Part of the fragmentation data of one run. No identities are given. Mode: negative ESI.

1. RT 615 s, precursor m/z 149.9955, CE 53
                  m/e    Relative intensity
===========================================
              50.2376                    48
              58.2756                    48
              59.2766                    61
              90.6274                    61
              98.1527                    61
             106.0061                   100
             149.9960                    88

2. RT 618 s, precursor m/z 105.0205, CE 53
                  m/e    Relative intensity
===========================================
              59.0138                    18
              72.9934                    37
              75.0090                    20
             105.0207                   100

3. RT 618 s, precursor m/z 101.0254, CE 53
                  m/e    Relative intensity
===========================================
              57.0315                    20
              57.0344                    69
              59.0137                   100
              73.0296                    32

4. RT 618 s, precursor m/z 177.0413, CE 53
                  m/e    Relative intensity
===========================================
              58.3197                    30
              59.0137                   100
              66.4461                    28
              85.3188                    29
             129.0208                    55

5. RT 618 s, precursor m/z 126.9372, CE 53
                  m/e    Relative intensity
===========================================
              50.9894                    31
              66.1251                    36
              66.6426                    35
              82.9464                   100
             110.2979                    34
             111.8579                    33

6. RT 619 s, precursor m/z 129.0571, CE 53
                  m/e    Relative intensity
===========================================
              60.8732                    50
              83.2918                    50
              84.9437                   100
              91.2834                    58
             103.0166                    54

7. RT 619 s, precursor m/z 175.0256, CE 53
                  m/e    Relative intensity
===========================================
              68.6751                    58
              72.9885                    51
              87.0093                   100
              91.9755                    95
             132.4085                    64
             167.2635                    65

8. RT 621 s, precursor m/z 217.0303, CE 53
                  m/e    Relative intensity
===========================================
              53.7178                    69
              54.2961                    85
              61.1789                    76
              69.0639                    76
              72.7973                    86
              75.8102                   100
              97.7088                    82
             110.4362                    99
             142.1579                    95
             192.3742                    91

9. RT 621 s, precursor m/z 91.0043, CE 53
                  m/e    Relative intensity
===========================================
              52.2730                    84
              53.7593                    91
              55.1106                    90
              62.7488                    83
              63.6280                   100
              66.2846                    87

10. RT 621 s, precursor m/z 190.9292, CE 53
                  m/e    Relative intensity
===========================================
              70.9355                    21
              72.0159                    19
              76.0095                    17
              87.9260                    23
             102.9500                   100
             119.0434                    19
             146.9412                    24

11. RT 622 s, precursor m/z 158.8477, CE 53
                  m/e    Relative intensity
===========================================
              58.4591                    12
              91.9757                    20
             102.7789                    15
             115.6936                    13
             150.6101                    13
             158.8474                   100

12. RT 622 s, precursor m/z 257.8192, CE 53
                  m/e    Relative intensity
===========================================
              57.9180                    25
              67.8890                    22
              80.9648                    25
              91.9768                    27
             109.9855                    30
             184.8779                    49
             194.2111                    28
             202.8891                    36
             221.8432                   100

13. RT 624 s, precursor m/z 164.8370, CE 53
                  m/e    Relative intensity
===========================================
              51.2338                     2
              51.8139                     2
              56.4819                     2
              63.3467                     2
              64.6713                     3
              68.5716                     2
              68.6056                     2
              79.7682                     2
              91.9753                     4
             105.7037                     2
             164.8371                   100

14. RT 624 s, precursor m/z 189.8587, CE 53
                  m/e    Relative intensity
===========================================
              61.9882                    69
             121.0422                     8
             143.8664                   100
             161.8768                    62
             163.7935                     7
             189.8595                    13

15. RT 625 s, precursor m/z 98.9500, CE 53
                  m/e    Relative intensity
===========================================
              58.6939                    11
              67.4356                    12
              84.7261                    12
              88.7487                    14
              96.9836                    14
              98.9502                   100

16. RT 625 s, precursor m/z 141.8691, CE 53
                  m/e    Relative intensity
===========================================
              52.5255                    52
              63.4209                    50
              68.5510                    59
              69.3330                    51
              76.6351                    56
              87.9023                    58
              91.3260                    59
             115.8779                    59
             141.8691                   100

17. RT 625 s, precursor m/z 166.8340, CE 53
                  m/e    Relative intensity
===========================================
              55.4580                    20
              60.4038                    19
              60.7639                    19
              62.6979                    21
              71.3560                    22
              79.9575                    43
              81.8155                    27
             105.5835                    23
             166.8341                   100

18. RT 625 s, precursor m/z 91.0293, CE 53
                  m/e    Relative intensity
===========================================
              57.5031                    26
              91.0296                   100

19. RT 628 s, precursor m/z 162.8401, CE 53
                  m/e    Relative intensity
===========================================
              91.9722                     1
              94.8983                     1
             109.9919                     1
             162.8403                   100

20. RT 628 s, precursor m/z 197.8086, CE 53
                  m/e    Relative intensity
===========================================
              89.0729                    15
              91.9746                    21
              93.9220                    15
             100.9134                    14
             143.8727                    15
             160.8430                    43
             162.8402                   100
             197.8092                    52

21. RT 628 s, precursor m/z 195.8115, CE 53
                  m/e    Relative intensity
===========================================
              64.0706                    14
              69.1031                    12
              85.8857                    13
             128.0650                    13
             157.1967                    14
             160.8432                   100
             164.0660                    16
             164.1738                    19
             195.8121                    23

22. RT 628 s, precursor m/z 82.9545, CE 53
                  m/e    Relative intensity
===========================================
              53.6407                     4
              58.2907                     4
              59.4398                     3
              61.4651                     4
              64.8266                     3
              66.9593                    14
              67.3318                     5
              72.1672                     4
              73.4238                     4
              82.9547                   100

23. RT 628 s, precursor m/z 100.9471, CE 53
                  m/e    Relative intensity
===========================================
              55.0187                    54
              59.0137                    74
              71.0139                    32
              73.0295                    88
             100.9473                   100

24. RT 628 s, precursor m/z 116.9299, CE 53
                  m/e    Relative intensity
===========================================
              71.9277                    24
              73.0297                   100
              99.9270                    58
             116.9302                    91

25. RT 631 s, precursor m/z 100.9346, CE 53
                  m/e    Relative intensity
===========================================
              55.9455                    39
              57.0177                    42
              59.0136                    48
              73.0299                   100

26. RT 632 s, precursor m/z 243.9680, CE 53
                  m/e    Relative intensity
===========================================
              52.9166                    65
              91.9735                   100
             155.9912                    83
             173.0493                    85
             225.9749                    73

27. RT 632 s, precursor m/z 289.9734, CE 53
                  m/e    Relative intensity
===========================================
              51.3372                    73
              54.5732                    60
              55.7241                    59
              91.9761                   100
             100.9131                    65
             188.5302                    73
             252.3011                    82

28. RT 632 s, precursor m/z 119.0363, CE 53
                  m/e    Relative intensity
===========================================
              59.0137                   100
              67.9596                    14
              72.9932                    31
              91.9775                    16

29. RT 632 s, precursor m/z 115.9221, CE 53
                  m/e    Relative intensity
===========================================
              55.9621                    85
              60.9667                   100
              91.9743                    96

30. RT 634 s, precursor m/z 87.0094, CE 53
                  m/e    Relative intensity
===========================================
              62.5306                     9
              65.0470                     9
              68.2449                     9
              76.7726                    10
              87.0094                   100

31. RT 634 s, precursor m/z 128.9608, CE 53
                  m/e    Relative intensity
===========================================
              54.0842                    90
              55.9746                    85
              59.0885                    90
              59.9326                    92
              64.0510                    78
              65.0018                    81
              65.9795                    73
              66.0787                    78
              67.9613                    75
              70.9436                    78
              71.9041                    82
              72.9911                    95
              73.0762                    78
              78.9829                    97
              81.1009                    88
              88.0519                    91
              98.0535                    93
              98.8976                    90
             103.0588                    86
             107.8891                   100
             119.1317                    86
             123.1564                    86

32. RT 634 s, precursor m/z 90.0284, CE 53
                  m/e    Relative intensity
===========================================
              58.3203                     4
              66.9924                     4
              80.5801                     5
              90.0285                   100

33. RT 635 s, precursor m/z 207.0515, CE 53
                  m/e    Relative intensity
===========================================
              59.0137                    90
              73.0295                    77
              82.9587                    68
              91.9741                   100
             115.1116                    65

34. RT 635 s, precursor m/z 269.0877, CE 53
                  m/e    Relative intensity
===========================================
              50.6087                    14
              51.6715                    13
              53.5736                    13
              89.0251                   100
              92.1684                    17
             170.7087                    16
             220.6487                    18
             234.6532                    20

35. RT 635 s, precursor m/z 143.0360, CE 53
                  m/e    Relative intensity
===========================================
              54.9749                    73
              57.0428                    74
              85.0302                    92
              91.9730                   100

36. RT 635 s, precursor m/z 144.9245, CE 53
                  m/e    Relative intensity
===========================================
              60.0475                    79
              63.0427                    81
              65.7733                    92
              70.7986                    86
              79.3792                    95
              91.9750                   100

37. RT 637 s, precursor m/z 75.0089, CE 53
                  m/e    Relative intensity
===========================================
              75.0089                   100

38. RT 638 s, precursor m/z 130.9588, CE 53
                  m/e    Relative intensity
===========================================
              53.0052                    45
              57.9160                    61
              80.0567                    57
              85.0303                    64
              85.0665                   100
              91.9717                    53
              91.9768                    92

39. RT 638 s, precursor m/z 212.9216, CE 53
                  m/e    Relative intensity
===========================================
              57.7969                    38
              75.4861                    35
              91.9753                   100
              96.4003                    38
             115.3214                    40
             122.2490                    41
             131.6662                    42
             190.8196                    49

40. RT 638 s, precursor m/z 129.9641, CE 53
                  m/e    Relative intensity
===========================================
              59.7827                    33
              62.2875                    34
              63.0048                    40
              91.9751                   100
             113.2040                    42

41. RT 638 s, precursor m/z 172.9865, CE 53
                  m/e    Relative intensity
===========================================
              88.1074                    18
              89.0251                   100
              91.9716                    18
              91.9766                    45
             100.0815                    19
             131.8355                    21

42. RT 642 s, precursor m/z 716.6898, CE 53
                  m/e    Relative intensity
===========================================
              64.0175                     7
              67.0558                     6
              75.9225                     7
              82.9784                     7
              91.9713                    16
              91.9766                    18
             128.9612                   100
             193.9167                     8
             296.8821                    18
             380.7663                     9
             380.8428                    28
             464.8061                    34
             518.3652                     9
             548.7680                    13
             575.2627                    10

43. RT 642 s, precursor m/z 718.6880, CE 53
                  m/e    Relative intensity
===========================================
              76.0330                    17
              91.9731                    64
              91.9787                    35
             128.9610                   100
             380.8427                    24
             382.8426                    34
             464.8044                    26
             466.8063                    41

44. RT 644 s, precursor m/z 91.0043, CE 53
                  m/e    Relative intensity
===========================================
              67.1815                    93
              71.7493                   100
              72.2260                    92

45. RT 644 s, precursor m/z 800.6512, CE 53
                  m/e    Relative intensity
===========================================
              91.9728                    11
             101.8845                     9
             117.1253                     8
             128.9610                   100
             215.7841                    10
             314.8697                    10
             360.8110                    10
             380.8452                    17
             427.9925                    10
             464.8062                    21
             548.7659                    26

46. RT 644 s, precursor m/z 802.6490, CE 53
                  m/e    Relative intensity
===========================================
              61.0288                    12
             116.9898                    12
             128.9607                   100
             130.9588                    22
             231.1223                    15
             283.1365                    19
             380.8460                    22
             466.8007                    26
             548.7656                    18
             550.7665                    27
             557.5063                    16

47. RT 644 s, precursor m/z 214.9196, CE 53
                  m/e    Relative intensity
===========================================
              51.0337                    66
              52.8878                    63
              52.8902                    76
              56.0909                    64
              60.1377                    73
              69.7639                    69
              71.1803                    68
             166.5604                   100
             177.4427                    87

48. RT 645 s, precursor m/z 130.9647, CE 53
                  m/e    Relative intensity
===========================================
              54.4801                    53
              60.2817                    51
              65.3081                    48
              74.1078                    53
              91.9743                   100

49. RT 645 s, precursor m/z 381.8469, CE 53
                  m/e    Relative intensity
===========================================
              52.0218                    43
              54.0371                    42
              91.9729                   100
             128.9605                    82
             147.9891                    54

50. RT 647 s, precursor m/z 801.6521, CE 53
                  m/e    Relative intensity
===========================================
              91.9731                   100
             128.9611                    35
             139.1825                    30
             236.9554                    30
             273.7020                    29
             343.3784                    30
             535.7637                    36
             689.3549                    34

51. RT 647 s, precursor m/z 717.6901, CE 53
                  m/e    Relative intensity
===========================================
             201.0354                    85
             283.9892                    88
             473.9254                    77
             551.4460                    96
             640.9312                    93
             656.0428                   100

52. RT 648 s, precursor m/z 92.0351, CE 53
                  m/e    Relative intensity
===========================================
              57.0568                    12
              73.0096                    11
              89.0581                    12
              92.0351                   100

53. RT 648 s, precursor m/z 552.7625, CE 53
                  m/e    Relative intensity
===========================================
              55.9482                    65
              61.0217                    64
             135.9821                    86
             280.2176                   100
             418.0532                    96
             451.0028                    91
             550.3416                    94

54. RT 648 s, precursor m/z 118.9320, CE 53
                  m/e    Relative intensity
===========================================
              58.3866                    27
              59.0137                    27
              91.9734                   100

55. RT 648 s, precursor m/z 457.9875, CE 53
                  m/e    Relative intensity
===========================================
              50.9560                    68
              61.9832                    66
              97.9013                    81
             193.9982                    88
             240.7796                    84
             255.0765                   100
             299.2866                    96
             368.3312                    87

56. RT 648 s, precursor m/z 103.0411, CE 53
                  m/e    Relative intensity
===========================================
              57.0344                    29
              59.0136                    67
              61.9489                    23
              73.0296                    53
              91.9751                    67
             103.0412                   100

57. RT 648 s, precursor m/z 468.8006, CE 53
                  m/e    Relative intensity
===========================================
              86.2059                    87
              87.0734                    86
              90.5980                    90
             120.6341                   100
             150.1870                    97
             189.4689                    87
             217.5857                    90
             283.5363                    96
             378.7720                    97

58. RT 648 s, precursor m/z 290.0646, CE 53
                  m/e    Relative intensity
===========================================
              51.5448                    47
              91.9748                   100
              92.0034                    47
              95.1963                    58
             134.8425                    65
             167.5711                    50
             203.6030                    62
             281.6594                    57

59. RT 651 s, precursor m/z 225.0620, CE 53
                  m/e    Relative intensity
===========================================
              91.9709                    42
              91.9764                   100
             132.0023                    30
             213.8447                    34

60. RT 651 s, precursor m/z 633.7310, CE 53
                  m/e    Relative intensity
===========================================
              64.9212                    91
              65.8815                    63
              70.0405                    77
              70.9849                    66
             210.8280                   100
             507.3484                    89
             529.2897                    86

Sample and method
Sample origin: Rattus norvegicus
Instrument: Thermo Q Exactive Orbitrap
Sample: health: control (group housed); time: 3 weeks treatment; material: serum; treatment: fluoxetine; dose: 15 mg/kg/day; group: Control
Title: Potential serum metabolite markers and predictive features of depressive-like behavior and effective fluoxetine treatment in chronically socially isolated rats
